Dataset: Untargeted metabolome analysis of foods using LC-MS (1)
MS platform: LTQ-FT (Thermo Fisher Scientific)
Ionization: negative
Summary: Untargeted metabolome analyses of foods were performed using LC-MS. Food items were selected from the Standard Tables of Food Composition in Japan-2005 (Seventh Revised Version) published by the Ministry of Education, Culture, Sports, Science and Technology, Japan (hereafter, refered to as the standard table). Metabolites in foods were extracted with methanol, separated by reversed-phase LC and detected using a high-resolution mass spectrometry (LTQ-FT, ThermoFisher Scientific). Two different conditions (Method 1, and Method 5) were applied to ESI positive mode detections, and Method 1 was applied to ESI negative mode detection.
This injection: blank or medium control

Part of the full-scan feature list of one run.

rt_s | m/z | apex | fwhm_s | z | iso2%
3386 | 460.346 | 6.5e2 | 43 | - | -
3389 | 613.778 | 1.6e3 | 16 | - | -
3389 | 789.142 | 1.3e3 | 11 | - | -
3389 | 552.405 | 1.1e3 | 33 | - | -
3389 | 424.927 | 8.6e2 | 25 | - | -
3389 | 394.575 | 7.8e2 | 17 | - | -
3389 | 920.662 | 6.3e2 | 25 | - | -
3389 | 460.337 | 6.0e2 | 19 | - | -
3389 | 502.187 | 5.8e2 | 17 | - | -
3398 | 789.158 | 1.3e3 | 53 | - | -
3398 | 394.585 | 8.8e2 | 14 | - | -
3398 | 460.351 | 6.1e2 | 14 | - | -
3400 | 1365.979 | 1.6e3 | 363 | - | -
3400 | 613.784 | 1.5e3 | 17 | - | -
3403 | 394.590 | 9.2e2 | 82 | - | -
3403 | 502.201 | 5.4e2 | 17 | - | -
3406 | 289.184 | 7.1e2 | 32 | - | -
3406 | 345.156 | 5.3e2 | 13 | - | -
3408 | 345.174 | 5.5e2 | 21 | - | -
3408 | 303.163 | 5.4e2 | 89 | - | -
3411 | 613.814 | 1.7e3 | 13 | - | -
3411 | 552.434 | 1.2e3 | 10 | - | -
3411 | 424.952 | 9.5e2 | 16 | - | -
3411 | 460.364 | 7.2e2 | 13 | - | -
3416 | 690.513 | 1.6e3 | 18 | - | -
3418 | 1348.938 | 6.4e2 | 21 | - | -
3418 | 424.966 | 5.7e2 | 21 | - | -
3418 | 613.847 | 5.7e2 | 15 | - | -
3418 | 502.233 | 5.2e2 | 21 | - | -
3421 | 613.825 | 1.3e3 | 16 | - | -
3421 | 552.445 | 8.0e2 | 19 | - | -
3424 | 613.803 | 1.8e3 | 39 | - | -
3424 | 552.425 | 1.2e3 | 39 | - | -
3424 | 424.944 | 9.6e2 | 27 | - | -
3424 | 460.355 | 7.9e2 | 41 | - | -
3424 | 502.205 | 7.4e2 | 36 | - | -
3426 | 690.526 | 2.0e3 | 38 | - | -
3429 | 1381.018 | 9.4e2 | 25 | - | -
3432 | 247.137 | 1.5e3 | 37 | - | -
3434 | 394.587 | 6.9e2 | 34 | - | -
3438 | 613.784 | 1.8e3 | 17 | - | -
3441 | 552.432 | 1.2e3 | 28 | - | -
3441 | 424.953 | 1.2e3 | 23 | - | -
3441 | 460.361 | 7.8e2 | 17 | - | -
3446 | 789.160 | 1.3e3 | 45 | - | -
3446 | 373.241 | 5.2e2 | 12 | - | -
3449 | 460.327 | 7.6e2 | 23 | - | -
3449 | 385.205 | 5.7e2 | 39 | - | -
3455 | 552.407 | 1.1e3 | 27 | - | -
3455 | 394.579 | 7.9e2 | 23 | - | -
3458 | 690.476 | 1.2e3 | 17 | - | -
3458 | 613.761 | 1.0e3 | 14 | - | -
3458 | 552.378 | 5.3e2 | 27 | - | -
3460 | 552.399 | 1.2e3 | 63 | - | -
3460 | 394.575 | 9.7e2 | 45 | - | -
3460 | 424.926 | 9.5e2 | 15 | - | -
3460 | 460.334 | 7.4e2 | 26 | - | -
3464 | 690.502 | 1.9e3 | 20 | - | -
3464 | 613.782 | 1.8e3 | 17 | - | -
3464 | 789.141 | 1.3e3 | 17 | - | -
3464 | 920.660 | 7.2e2 | 39 | - | -
3464 | 311.169 | 5.6e2 | 169 | - | -
3469 | 552.390 | 1.2e3 | 45 | - | -
3472 | 613.769 | 1.7e3 | 16 | - | -
3472 | 690.488 | 1.7e3 | 24 | - | -
3472 | 789.123 | 1.3e3 | 42 | - | -
3472 | 394.569 | 8.1e2 | 19 | - | -
3472 | 460.328 | 5.9e2 | 39 | - | -
3476 | 424.921 | 7.9e2 | 32 | - | -
3476 | 502.181 | 7.1e2 | 35 | - | -
3479 | 229.127 | 1.2e3 | 32 | - | -
3479 | 1104.811 | 8.9e2 | 30 | - | -
3479 | 920.678 | 8.0e2 | 57 | - | -
3483 | 613.781 | 1.7e3 | 17 | - | -
3487 | 1348.938 | 6.8e2 | 41 | - | -
3493 | 394.562 | 5.5e2 | 22 | - | -
3499 | 1380.994 | 1.0e3 | 26 | - | -
3499 | 424.937 | 9.5e2 | 58 | - | -
3503 | 690.515 | 2.0e3 | 48 | - | -
3503 | 613.793 | 1.8e3 | 42 | - | -
3503 | 230.986 | 1.7e3 | 52 | - | -
3503 | 552.414 | 1.2e3 | 21 | - | -
3503 | 394.583 | 1.0e3 | 12 | - | -
3503 | 299.027 | 8.6e2 | 21 | - | -
3503 | 460.348 | 7.7e2 | 55 | - | -
3503 | 502.196 | 7.5e2 | 52 | - | -
3503 | 421.226 | 6.0e2 | 111 | - | -
3509 | 502.187 | 5.2e2 | 23 | - | -
3515 | 690.527 | 1.8e3 | 13 | - | -
3515 | 1104.825 | 7.4e2 | 27 | - | -
3515 | 502.206 | 6.2e2 | 16 | - | -
3515 | 460.356 | 5.9e2 | 27 | - | -
3518 | 424.946 | 8.5e2 | 43 | - | -
3522 | 230.986 | 1.5e3 | 30 | - | -
3522 | 552.406 | 6.5e2 | 14 | - | -
3525 | 613.811 | 1.6e3 | 30 | - | -
3525 | 305.179 | 1.5e3 | 33 | - | -
3528 | 690.536 | 1.9e3 | 30 | - | -
3528 | 789.180 | 1.4e3 | 46 | - | -
3528 | 552.432 | 1.2e3 | 30 | - | -
3528 | 424.952 | 9.8e2 | 17 | - | -
3528 | 394.598 | 9.1e2 | 73 | - | -
3528 | 920.708 | 8.3e2 | 26 | - | -
3528 | 460.362 | 7.6e2 | 23 | - | -
3528 | 502.215 | 6.6e2 | 33 | - | -
3535 | 394.594 | 7.1e2 | 23 | - | -
3544 | 690.543 | 1.3e3 | 13 | - | -
3544 | 789.190 | 1.0e3 | 13 | - | -
3551 | 552.422 | 1.0e3 | 39 | - | -
3551 | 394.590 | 9.0e2 | 39 | - | -
3555 | 502.224 | 6.2e2 | 29 | - | -
3558 | 690.524 | 1.5e3 | 39 | - | -
3558 | 303.163 | 1.1e3 | 32 | - | -
3558 | 920.690 | 7.0e2 | 40 | - | -
3562 | 789.154 | 1.5e3 | 23 | - | -
3562 | 552.411 | 1.3e3 | 26 | - | -
3562 | 424.936 | 1.1e3 | 17 | - | -
3562 | 460.345 | 8.0e2 | 20 | - | -
3562 | 502.194 | 7.0e2 | 14 | - | -
3568 | 613.827 | 1.7e3 | 26 | - | -
3568 | 690.555 | 1.7e3 | 29 | - | -
3568 | 789.204 | 1.2e3 | 33 | - | -
3568 | 394.607 | 7.9e2 | 33 | - | -
3571 | 424.954 | 9.7e2 | 22 | - | -
3571 | 1104.854 | 7.7e2 | 13 | - | -
3571 | 920.715 | 7.0e2 | 23 | - | -
3574 | 613.816 | 1.9e3 | 20 | - | -
3574 | 690.540 | 1.8e3 | 22 | - | -
3574 | 552.437 | 1.3e3 | 15 | - | -
3581 | 406.902 | 1.0e3 | 637 | - | -
3581 | 389.236 | 8.3e2 | 81 | - | -
3591 | 690.501 | 1.5e3 | 19 | - | -
3591 | 789.141 | 1.1e3 | 19 | - | -
3594 | 552.407 | 8.5e2 | 20 | - | -
3594 | 920.659 | 6.4e2 | 24 | - | -
3594 | 377.218 | 6.0e2 | 58 | - | -
3598 | 613.786 | 1.6e3 | 19 | - | -
3598 | 394.583 | 7.6e2 | 29 | - | -
3598 | 424.935 | 7.3e2 | 19 | - | -
3598 | 421.263 | 7.0e2 | 118 | - | -
3598 | 303.200 | 6.3e2 | 36 | - | -
3598 | 424.930 | 5.4e2 | 16 | - | -
3604 | 424.942 | 9.5e2 | 36 | - | -
3610 | 1381.012 | 9.5e2 | 15 | - | -
3613 | 690.528 | 1.9e3 | 28 | - | -
3613 | 613.805 | 1.8e3 | 24 | - | -
3613 | 1104.823 | 6.9e2 | 15 | - | -
3616 | 690.552 | 1.9e3 | 26 | - | -
3616 | 613.825 | 1.7e3 | 16 | - | -
3619 | 275.168 | 7.6e2 | 189 | - | -
3622 | 552.442 | 1.2e3 | 29 | - | -
3622 | 394.601 | 9.1e2 | 36 | - | -
3622 | 502.217 | 5.4e2 | 25 | - | -
3629 | 613.815 | 1.7e3 | 17 | - | -
3629 | 552.434 | 1.1e3 | 61 | - | -
3629 | 424.956 | 1.0e3 | 39 | - | -
3629 | 424.937 | 9.2e2 | 81 | - | -
3629 | 920.707 | 7.0e2 | 24 | - | -
3632 | 690.540 | 1.9e3 | 51 | - | -
3632 | 424.950 | 9.1e2 | 24 | - | -
3632 | 460.363 | 8.4e2 | 27 | - | -
3632 | 520.466 | 7.6e2 | 364 | - | -
3632 | 339.200 | 5.2e2 | 69 | - | -
3636 | 690.513 | 1.7e3 | 27 | - | -
3636 | 1348.939 | 8.0e2 | 27 | - | -
3636 | 502.194 | 7.8e2 | 34 | - | -
3636 | 460.346 | 7.6e2 | 76 | - | -
3636 | 690.490 | 6.9e2 | 20 | - | -
3636 | 613.773 | 6.9e2 | 31 | - | -
3639 | 613.793 | 1.9e3 | 85 | - | -
3639 | 789.152 | 1.5e3 | 17 | - | -
3639 | 552.412 | 1.3e3 | 33 | - | -
3639 | 424.930 | 1.1e3 | 20 | - | -
3639 | 750.993 | 5.6e2 | 284 | - | -
3643 | 1381.031 | 9.7e2 | 30 | - | -
3646 | 690.528 | 1.8e3 | 54 | - | -
3646 | 789.172 | 1.4e3 | 54 | - | -
3656 | 357.247 | 7.1e2 | 83 | - | -
3670 | 789.161 | 1.4e3 | 44 | - | -
3670 | 373.241 | 5.6e2 | 38 | - | -
3670 | 449.221 | 5.2e2 | 58 | - | -
3674 | 552.420 | 1.3e3 | 38 | - | -
3677 | 424.943 | 1.1e3 | 34 | - | -
3677 | 394.589 | 1.0e3 | 34 | - | -
3677 | 502.206 | 8.0e2 | 38 | - | -
3677 | 460.353 | 7.4e2 | 103 | - | -
3677 | 387.221 | 5.3e2 | 109 | - | -
3681 | 690.518 | 2.0e3 | 44 | - | -
3681 | 1381.013 | 9.6e2 | 45 | - | -
3681 | 1104.822 | 7.1e2 | 45 | - | -
3681 | 243.142 | 6.1e2 | 27 | - | -
3684 | 613.785 | 1.7e3 | 13 | - | -
3684 | 483.075 | 8.7e2 | 785 | - | -
3684 | 424.930 | 8.1e2 | 20 | - | -
3684 | 502.190 | 6.5e2 | 13 | - | -
3684 | 518.342 | 5.2e2 | 453 | - | -
3690 | 467.232 | 5.9e2 | 412 | - | -
3694 | 385.205 | 8.2e2 | 174 | - | -
3697 | 613.766 | 1.8e3 | 24 | - | -
3697 | 367.195 | 6.8e2 | 72 | - | -
3701 | 613.779 | 1.3e3 | 17 | - | -
3701 | 552.407 | 9.9e2 | 14 | - | -
3704 | 690.507 | 1.8e3 | 58 | - | -
3704 | 789.145 | 1.2e3 | 14 | - | -
3704 | 690.496 | 9.1e2 | 24 | - | -
3704 | 552.400 | 5.5e2 | 14 | - | -
3704 | 317.197 | 5.4e2 | 207 | - | -
3711 | 275.168 | 1.1e3 | 89 | - | -
3718 | 243.142 | 9.7e2 | 24 | - | -
3722 | 789.162 | 1.5e3 | 24 | - | -
3722 | 1381.004 | 1.0e3 | 27 | - | -
3722 | 920.682 | 8.2e2 | 45 | - | -
3725 | 613.785 | 1.2e3 | 21 | - | -
3725 | 552.409 | 8.2e2 | 20 | - | -
3725 | 920.664 | 6.9e2 | 10 | - | -
3728 | 552.418 | 1.2e3 | 24 | - | -
3728 | 394.588 | 8.8e2 | 55 | - | -
3728 | 518.715 | 5.5e2 | 453 | - | -
3728 | 1109.631 | 5.2e2 | 37 | - | -
3732 | 613.824 | 1.5e3 | 27 | - | -
3732 | 789.198 | 9.9e2 | 30 | - | -
3732 | 517.969 | 6.9e2 | 458 | - | -
3732 | 519.714 | 6.3e2 | 344 | - | -
3735 | 243.142 | 9.9e2 | 24 | - | -
3738 | 319.195 | 1.0e3 | 64 | - | -
3745 | 371.226 | 8.7e2 | 174 | - | -
3745 | 424.951 | 6.6e2 | 27 | - | -
3745 | 518.965 | 6.2e2 | 463 | - | -
3745 | 421.226 | 5.5e2 | 238 | - | -
3745 | 519.964 | 5.4e2 | 795 | - | -
3748 | 690.532 | 1.9e3 | 41 | - | -
3748 | 613.808 | 1.8e3 | 34 | - | -
3748 | 789.174 | 1.3e3 | 41 | - | -
3748 | 552.429 | 1.2e3 | 30 | - | -
3748 | 424.945 | 1.1e3 | 41 | - | -
3748 | 403.216 | 1.0e3 | 68 | - | -
3748 | 394.593 | 9.6e2 | 68 | - | -
3748 | 920.702 | 8.1e2 | 37 | - | -
3752 | 319.195 | 1.8e3 | 27 | 1 | -
3755 | 389.236 | 1.0e3 | 255 | - | -
3755 | 355.231 | 5.6e2 | 34 | - | -
3759 | 367.195 | 7.9e2 | 54 | - | -
3759 | 371.226 | 6.4e2 | 17 | - | -
3759 | 423.224 | 5.8e2 | 252 | - | -
3766 | 483.074 | 8.8e2 | 295 | - | -
3769 | 1381.017 | 1.1e3 | 37 | - | -
3769 | 460.355 | 8.6e2 | 47 | - | -
3769 | 1104.820 | 8.2e2 | 24 | - | -
3772 | 552.422 | 1.4e3 | 44 | - | -
3772 | 841.134 | 9.3e2 | 470 | - | -
3776 | 613.794 | 1.6e3 | 44 | - | -
3776 | 690.542 | 5.6e2 | 34 | - | -
3779 | 394.580 | 8.4e2 | 20 | - | -
3782 | 690.481 | 1.2e3 | 14 | - | -
3782 | 613.772 | 9.9e2 | 21 | - | -
3782 | 613.762 | 9.8e2 | 14 | - | -
3782 | 317.215 | 6.4e2 | 219 | - | -
3782 | 394.569 | 5.8e2 | 14 | - | -
3782 | 424.912 | 5.3e2 | 31 | - | -
3782 | 552.390 | 5.2e2 | 14 | - | -
3786 | 789.146 | 1.3e3 | 17 | - | -
3786 | 552.407 | 1.2e3 | 21 | - | -
3786 | 311.169 | 9.2e2 | 218 | - | -
3793 | 435.242 | 7.6e2 | 120 | - | -
3793 | 387.221 | 5.5e2 | 139 | - | -
3796 | 613.799 | 1.8e3 | 27 | - | -
3796 | 690.523 | 1.7e3 | 17 | - | -
3796 | 552.422 | 1.2e3 | 20 | - | -
3800 | 552.431 | 1.3e3 | 20 | - | -
3800 | 317.179 | 1.2e3 | 34 | - | -
3800 | 357.247 | 9.1e2 | 119 | - | -
3800 | 424.951 | 8.0e2 | 20 | - | -
3800 | 520.466 | 7.8e2 | 89 | 2 | -
3800 | 613.823 | 5.7e2 | 13 | - | -
3800 | 502.212 | 5.4e2 | 24 | - | -
3803 | 394.590 | 9.4e2 | 24 | - | -
3813 | 789.136 | 1.3e3 | 27 | - | -
3813 | 394.573 | 9.1e2 | 68 | - | -
3813 | 385.205 | 8.4e2 | 65 | - | -
3816 | 424.936 | 9.0e2 | 24 | - | -
3816 | 502.200 | 6.3e2 | 27 | - | -
3816 | 1104.817 | 6.3e2 | 17 | - | -
3816 | 502.205 | 6.2e2 | 27 | - | -
3820 | 690.533 | 1.9e3 | 30 | - | -
3820 | 613.804 | 1.8e3 | 17 | - | -
3820 | 424.946 | 1.0e3 | 17 | - | -
3820 | 750.993 | 5.2e2 | 228 | - | -
3827 | 613.763 | 1.6e3 | 17 | - | -
3830 | 257.158 | 6.5e2 | 61 | - | -
3830 | 502.193 | 6.2e2 | 55 | - | -
3830 | 339.236 | 5.3e2 | 48 | - | -
3834 | 690.498 | 1.8e3 | 21 | - | -
3834 | 460.338 | 8.2e2 | 41 | - | -
3837 | 920.641 | 6.8e2 | 24 | - | -
3841 | 394.575 | 9.6e2 | 14 | - | -
3841 | 424.925 | 8.7e2 | 17 | - | -
3844 | 613.771 | 1.6e3 | 21 | - | -
3844 | 552.395 | 9.4e2 | 24 | - | -
3847 | 690.521 | 1.6e3 | 20 | - | -
3847 | 789.166 | 1.2e3 | 14 | - | -
3847 | 1348.938 | 6.5e2 | 85 | - | -
3851 | 403.216 | 9.8e2 | 310 | - | -
3851 | 394.587 | 7.9e2 | 78 | - | -
3854 | 789.143 | 1.4e3 | 51 | - | -
3854 | 424.929 | 1.1e3 | 24 | - | -
3854 | 920.665 | 9.2e2 | 34 | - | -
3854 | 1104.784 | 7.8e2 | 37 | - | -
3858 | 394.577 | 1.1e3 | 54 | - | -
3858 | 519.714 | 6.8e2 | 109 | - | -
3858 | 450.507 | 6.1e2 | 373 | - | -
3871 | 355.231 | 5.2e2 | 149 | - | -
3874 | 613.814 | 2.0e3 | 20 | - | -
3874 | 552.434 | 1.4e3 | 13 | - | -
3874 | 518.093 | 7.4e2 | 404 | - | -
3878 | 371.226 | 1.1e3 | 119 | 1 | -
3881 | 303.200 | 1.0e3 | 347 | - | -
3888 | 690.499 | 1.9e3 | 24 | - | -
3888 | 406.902 | 8.5e2 | 81 | - | -
3891 | 613.805 | 1.4e3 | 40 | - | -
3898 | 789.170 | 1.3e3 | 44 | - | -
3898 | 331.195 | 6.9e2 | 74 | - | -
3901 | 353.215 | 1.0e3 | 272 | - | -
3901 | 405.268 | 5.2e2 | 31 | - | -
3905 | 690.520 | 1.6e3 | 27 | - | -
3905 | 613.795 | 1.4e3 | 20 | - | -
3905 | 1380.982 | 1.0e3 | 44 | - | -
3905 | 552.419 | 1.0e3 | 30 | - | -
3905 | 345.228 | 5.7e2 | 71 | - | -
3908 | 789.153 | 1.4e3 | 68 | - | -
3908 | 325.184 | 1.0e3 | 259 | - | -
3908 | 460.346 | 7.2e2 | 44 | - | -
3912 | 613.768 | 1.3e3 | 14 | - | -
3912 | 690.469 | 7.1e2 | 20 | - | -
3915 | 613.803 | 1.8e3 | 17 | - | -
3915 | 552.424 | 1.3e3 | 20 | - | -
3918 | 385.205 | 7.9e2 | 337 | - | -
3918 | 339.236 | 6.9e2 | 101 | - | -
3918 | 1348.938 | 6.7e2 | 27 | - | -
3922 | 613.778 | 1.6e3 | 54 | - | -
3922 | 518.466 | 1.0e3 | 198 | - | -
3922 | 424.932 | 8.1e2 | 20 | - | -
3925 | 789.140 | 1.4e3 | 57 | - | -
3925 | 460.335 | 6.7e2 | 54 | - | -
3925 | 484.222 | 5.4e2 | 144 | - | -
3928 | 424.917 | 9.0e2 | 30 | - | -
3928 | 394.567 | 8.3e2 | 30 | - | -
3928 | 460.327 | 6.6e2 | 34 | - | -
3928 | 502.173 | 6.3e2 | 27 | - | -
3932 | 424.947 | 5.7e2 | 27 | - | -
3935 | 552.400 | 9.9e2 | 54 | - | -
3935 | 1104.782 | 7.1e2 | 30 | - | -
3942 | 353.215 | 1.2e3 | 54 | - | -
3945 | 424.931 | 1.0e3 | 17 | - | -
3945 | 303.200 | 1.0e3 | 77 | - | -
3948 | 613.787 | 2.0e3 | 50 | - | -
3948 | 552.409 | 1.2e3 | 77 | - | -
3948 | 394.580 | 9.6e2 | 67 | - | -
3948 | 421.263 | 9.6e2 | 297 | - | -
3948 | 502.190 | 7.8e2 | 84 | - | -
3948 | 460.342 | 6.9e2 | 50 | - | -
3952 | 1118.882 | 5.2e2 | 57 | - | -
3955 | 1380.991 | 1.1e3 | 34 | - | -
3955 | 1104.805 | 8.9e2 | 34 | - | -
3955 | 327.218 | 5.2e2 | 33 | - | -
3958 | 424.934 | 1.0e3 | 40 | - | -
3958 | 394.585 | 1.0e3 | 47 | - | -
3958 | 920.667 | 7.4e2 | 30 | - | -
3958 | 345.228 | 5.3e2 | 50 | - | -
3962 | 613.756 | 1.0e3 | 57 | - | -
3965 | 552.417 | 1.2e3 | 30 | - | -
3965 | 344.979 | 1.0e3 | 34 | - | -
3969 | 690.503 | 1.6e3 | 17 | - | -
3969 | 613.771 | 1.0e3 | 30 | - | -
3969 | 449.221 | 6.2e2 | 14 | - | -
3972 | 371.226 | 1.3e3 | 100 | - | -
3975 | 690.523 | 1.9e3 | 17 | - | -
3975 | 613.803 | 1.8e3 | 10 | - | -
3975 | 552.425 | 1.4e3 | 33 | - | -
3975 | 424.944 | 9.0e2 | 10 | - | -
3975 | 394.591 | 8.4e2 | 43 | - | -
3975 | 460.354 | 6.0e2 | 37 | - | -
3979 | 353.215 | 1.1e3 | 67 | - | -
3979 | 1381.038 | 1.1e3 | 57 | - | -
3979 | 502.207 | 7.1e2 | 20 | - | -
3982 | 613.812 | 2.0e3 | 43 | - | -
3982 | 789.181 | 1.5e3 | 16 | - | -
3982 | 357.247 | 1.2e3 | 158 | - | -
3982 | 394.596 | 1.1e3 | 37 | - | -
3982 | 424.949 | 1.0e3 | 17 | - | -
3985 | 257.158 | 1.7e3 | 37 | - | -
3985 | 333.210 | 1.5e3 | 27 | 1 | -
3985 | 552.433 | 1.2e3 | 40 | - | -
3985 | 394.600 | 9.5e2 | 37 | - | -
3985 | 424.953 | 8.6e2 | 50 | - | -
3985 | 502.214 | 7.3e2 | 20 | - | -
3988 | 394.581 | 1.0e3 | 47 | - | -
3988 | 424.936 | 9.8e2 | 57 | - | -
3992 | 690.515 | 1.8e3 | 47 | - | -
3992 | 552.415 | 1.2e3 | 47 | - | -
3992 | 920.684 | 8.2e2 | 151 | - | -
